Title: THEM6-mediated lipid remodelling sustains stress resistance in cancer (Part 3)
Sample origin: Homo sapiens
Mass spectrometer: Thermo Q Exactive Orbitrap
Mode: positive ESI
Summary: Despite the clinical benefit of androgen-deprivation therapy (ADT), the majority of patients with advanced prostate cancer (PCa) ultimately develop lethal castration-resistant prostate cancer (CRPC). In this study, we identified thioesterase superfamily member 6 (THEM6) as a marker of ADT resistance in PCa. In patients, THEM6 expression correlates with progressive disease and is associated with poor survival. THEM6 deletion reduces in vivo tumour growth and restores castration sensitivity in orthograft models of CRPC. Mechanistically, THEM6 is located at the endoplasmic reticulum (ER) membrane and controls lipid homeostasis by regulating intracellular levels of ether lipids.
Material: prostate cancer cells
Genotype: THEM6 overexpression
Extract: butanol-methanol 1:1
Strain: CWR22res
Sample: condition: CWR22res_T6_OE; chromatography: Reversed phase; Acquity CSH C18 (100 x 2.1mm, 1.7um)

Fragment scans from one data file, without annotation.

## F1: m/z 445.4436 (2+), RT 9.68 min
| m/z | rel. int. |
|---|---|
| 445.4420 | 100 |
| 336.2884 | 29 |
| 268.3000 | 20 |
| 334.0002 | 19 |
| 314.3251 | 19 |
| 581.7780 | 18 |
| 402.7564 | 17 |
| 91.2942 | 17 |
| 429.3745 | 16 |
| 311.9072 | 16 |
| 102.2653 | 16 |
| 150.5910 | 16 |
| 143.6921 | 16 |
| 606.0148 | 15 |
| 132.8051 | 15 |
| 98.1790 | 14 |
| 80.9838 | 13 |

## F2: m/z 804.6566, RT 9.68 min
| m/z | rel. int. |
|---|---|
| 619.5642 | 100 |
| 184.0725 | 62 |
| 746.5957 | 13 |
| 619.4690 | 6 |
| 587.4742 | 4 |

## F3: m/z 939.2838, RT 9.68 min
| m/z | rel. int. |
|---|---|
| 355.0667 | 100 |
| 356.0689 | 64 |
| 803.2690 | 61 |
| 299.0575 | 60 |
| 539.9690 | 58 |
| 237.0794 | 57 |
| 359.0285 | 52 |
| 347.0407 | 51 |

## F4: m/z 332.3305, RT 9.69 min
| m/z | rel. int. |
|---|---|
| 332.3293 | 100 |
| 149.0590 | 26 |
| 91.0539 | 6 |
| 120.1197 | 6 |
| 283.1142 | 6 |
| 102.9761 | 6 |
| 328.0535 | 5 |
| 198.8101 | 5 |
| 135.8769 | 5 |

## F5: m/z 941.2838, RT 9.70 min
| m/z | rel. int. |
|---|---|
| 570.7172 | 100 |
| 356.0672 | 96 |
| 232.0024 | 84 |
| 155.0568 | 81 |
| 195.8794 | 78 |
| 73.8779 | 69 |

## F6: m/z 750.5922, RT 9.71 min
| m/z | rel. int. |
|---|---|
| 314.2763 | 100 |
| 184.0727 | 97 |
| 313.2728 | 89 |
| 553.5075 | 58 |
| 186.0771 | 48 |
| 185.0763 | 47 |
| 315.2784 | 33 |
| 552.5057 | 25 |
| 551.5065 | 15 |
| 249.1406 | 7 |
| 187.0813 | 7 |
| 198.8962 | 6 |
| 257.2130 | 6 |
| 147.8524 | 6 |

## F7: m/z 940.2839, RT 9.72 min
| m/z | rel. int. |
|---|---|
| 673.6292 | 100 |
| 859.6902 | 98 |
| 716.6581 | 95 |
| 380.3824 | 94 |

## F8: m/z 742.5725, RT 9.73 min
| m/z | rel. int. |
|---|---|
| 683.4916 | 100 |
| 742.5631 | 90 |
| 537.5254 | 32 |
| 146.9816 | 28 |
| 192.9383 | 25 |
| 133.9115 | 24 |

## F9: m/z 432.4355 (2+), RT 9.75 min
| m/z | rel. int. |
|---|---|
| 432.4345 | 100 |
| 268.2975 | 15 |
| 341.3479 | 11 |
| 91.2918 | 11 |
| 310.2722 | 10 |
| 460.0198 | 8 |
| 489.8938 | 8 |
| 101.7733 | 7 |
| 122.4904 | 7 |
| 66.5301 | 6 |
| 99.6577 | 6 |
| 70.0645 | 6 |

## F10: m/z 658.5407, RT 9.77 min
| m/z | rel. int. |
|---|---|
| 313.2728 | 100 |
| 514.1780 | 28 |
| 428.5750 | 27 |
| 61.7811 | 24 |
| 93.2245 | 23 |
| 60.2919 | 22 |
| 51.8805 | 21 |

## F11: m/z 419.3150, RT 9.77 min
| m/z | rel. int. |
|---|---|
| 71.0854 | 100 |
| 149.0229 | 86 |
| 85.1011 | 59 |
| 57.0700 | 36 |
| 256.2847 | 31 |
| 88.0146 | 31 |
| 180.0944 | 29 |

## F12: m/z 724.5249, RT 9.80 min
| m/z | rel. int. |
|---|---|
| 681.4816 | 100 |
| 164.0081 | 84 |
| 724.5149 | 58 |
| 120.9656 | 22 |
| 664.4581 | 19 |
| 467.0896 | 17 |
| 61.8986 | 14 |
| 75.0607 | 13 |

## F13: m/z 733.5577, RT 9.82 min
| m/z | rel. int. |
|---|---|
| 592.5364 | 100 |
| 184.0727 | 56 |
| 185.0760 | 8 |
| 591.5373 | 5 |

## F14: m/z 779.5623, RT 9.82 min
| m/z | rel. int. |
|---|---|
| 779.5620 | 100 |
| 638.5519 | 18 |
| 184.0723 | 10 |
| 156.1294 | 7 |
| 71.0854 | 6 |
| 449.8708 | 6 |
| 167.1234 | 6 |
| 213.8211 | 5 |
| 61.9393 | 4 |

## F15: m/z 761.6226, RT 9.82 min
| m/z | rel. int. |
|---|---|
| 184.0727 | 100 |
| 185.0764 | 16 |

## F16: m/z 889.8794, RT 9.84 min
| m/z | rel. int. |
|---|---|
| 341.3524 | 100 |
| 184.0731 | 92 |
| 603.5797 | 70 |
| 889.8730 | 49 |
| 126.8702 | 33 |
| 201.8084 | 28 |

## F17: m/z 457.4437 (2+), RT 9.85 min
| m/z | rel. int. |
|---|---|
| 457.4429 | 100 |
| 341.3507 | 98 |
| 268.2987 | 23 |
| 314.2931 | 22 |
| 360.2866 | 21 |
| 573.5327 | 21 |
| 91.2942 | 12 |
| 342.3560 | 11 |
| 650.0967 | 10 |
| 532.0443 | 10 |
| 95.0853 | 10 |
| 627.6566 | 9 |
| 296.8094 | 9 |
| 67.0543 | 9 |
| 634.8986 | 8 |
| 553.9750 | 8 |
| 247.0784 | 8 |
| 207.0765 | 8 |
| 491.4516 | 8 |
| 378.5530 | 8 |
| 314.8298 | 8 |
| 201.4038 | 8 |
| 909.4872 | 8 |
| 297.3120 | 7 |
| 387.3311 | 7 |
| 247.0513 | 7 |
| 152.1400 | 7 |
| 142.9367 | 7 |
| 91.3355 | 6 |
| 96.5381 | 6 |
| 67.1161 | 6 |

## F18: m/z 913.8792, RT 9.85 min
| m/z | rel. int. |
|---|---|
| 341.3507 | 100 |
| 913.8672 | 78 |
| 636.5859 | 72 |
| 627.5684 | 63 |
| 634.5834 | 54 |
| 471.9258 | 26 |
| 150.1137 | 21 |
| 63.8956 | 19 |
| 71.0532 | 18 |

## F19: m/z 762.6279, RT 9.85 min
| m/z | rel. int. |
|---|---|
| 184.0728 | 100 |
| 185.0766 | 4 |

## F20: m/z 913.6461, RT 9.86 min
| m/z | rel. int. |
|---|---|
| 341.3517 | 100 |
| 627.5851 | 68 |
| 636.5878 | 44 |
| 635.5854 | 24 |
| 634.5790 | 17 |
| 209.2389 | 17 |
| 325.3372 | 14 |

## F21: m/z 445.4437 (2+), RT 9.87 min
| m/z | rel. int. |
|---|---|
| 445.4420 | 100 |
| 336.2893 | 24 |
| 341.3523 | 16 |
| 268.2994 | 15 |
| 91.2928 | 10 |
| 436.9332 | 7 |
| 314.3256 | 7 |
| 839.0688 | 7 |
| 719.9527 | 7 |
| 101.9706 | 6 |
| 235.9796 | 6 |
| 178.5987 | 6 |
| 120.2675 | 5 |
| 192.6993 | 5 |
| 91.0529 | 5 |

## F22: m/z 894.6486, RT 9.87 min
| m/z | rel. int. |
|---|---|
| 617.5813 | 100 |
| 858.7856 | 36 |
| 71.0853 | 30 |
| 581.5010 | 25 |
| 75.9970 | 19 |

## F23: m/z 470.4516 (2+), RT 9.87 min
| m/z | rel. int. |
|---|---|
| 341.3520 | 100 |
| 470.4476 | 54 |
| 327.3025 | 39 |
| 426.3247 | 23 |
| 91.2946 | 22 |
| 286.9933 | 22 |
| 528.8443 | 21 |
| 253.7379 | 21 |
| 375.5422 | 20 |
| 694.5043 | 20 |
| 496.6610 | 19 |
| 112.1568 | 17 |
| 66.7292 | 17 |
| 121.3373 | 17 |

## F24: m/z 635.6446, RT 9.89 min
| m/z | rel. int. |
|---|---|
| 635.6427 | 100 |
| 252.2681 | 9 |
| 257.1928 | 4 |
| 541.7704 | 4 |
| 230.8800 | 4 |
| 182.9901 | 4 |
| 78.9275 | 3 |

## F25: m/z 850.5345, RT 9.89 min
| m/z | rel. int. |
|---|---|
| 361.2718 | 100 |
| 392.2902 | 39 |
| 277.7471 | 22 |
| 487.9853 | 20 |
| 218.2079 | 19 |
| 106.8665 | 18 |

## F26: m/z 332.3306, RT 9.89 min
| m/z | rel. int. |
|---|---|
| 332.3297 | 100 |
| 149.0589 | 26 |
| 259.1893 | 8 |
| 203.1286 | 7 |
| 280.7996 | 6 |
| 251.8939 | 6 |
| 117.9825 | 5 |
| 56.9446 | 5 |

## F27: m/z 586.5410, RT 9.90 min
| m/z | rel. int. |
|---|---|
| 578.4703 | 100 |
| 383.0376 | 83 |
| 394.1172 | 80 |
| 144.0264 | 76 |
| 206.7851 | 76 |
| 328.0907 | 74 |
| 234.8773 | 64 |
| 153.8107 | 63 |
| 50.9687 | 50 |

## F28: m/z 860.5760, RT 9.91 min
| m/z | rel. int. |
|---|---|
| 184.0728 | 100 |
| 762.5922 | 19 |
| 819.7238 | 4 |

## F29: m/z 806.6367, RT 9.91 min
| m/z | rel. int. |
|---|---|
| 184.0728 | 100 |
| 762.5930 | 26 |
| 483.1068 | 7 |
| 302.8076 | 6 |
| 115.9154 | 6 |
| 260.0375 | 6 |
| 172.0046 | 5 |

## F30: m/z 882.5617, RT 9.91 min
| m/z | rel. int. |
|---|---|
| 784.5762 | 100 |
| 725.5042 | 59 |
| 575.5580 | 27 |
| 803.7591 | 24 |
| 590.0915 | 24 |
| 629.8759 | 21 |
| 146.9816 | 19 |
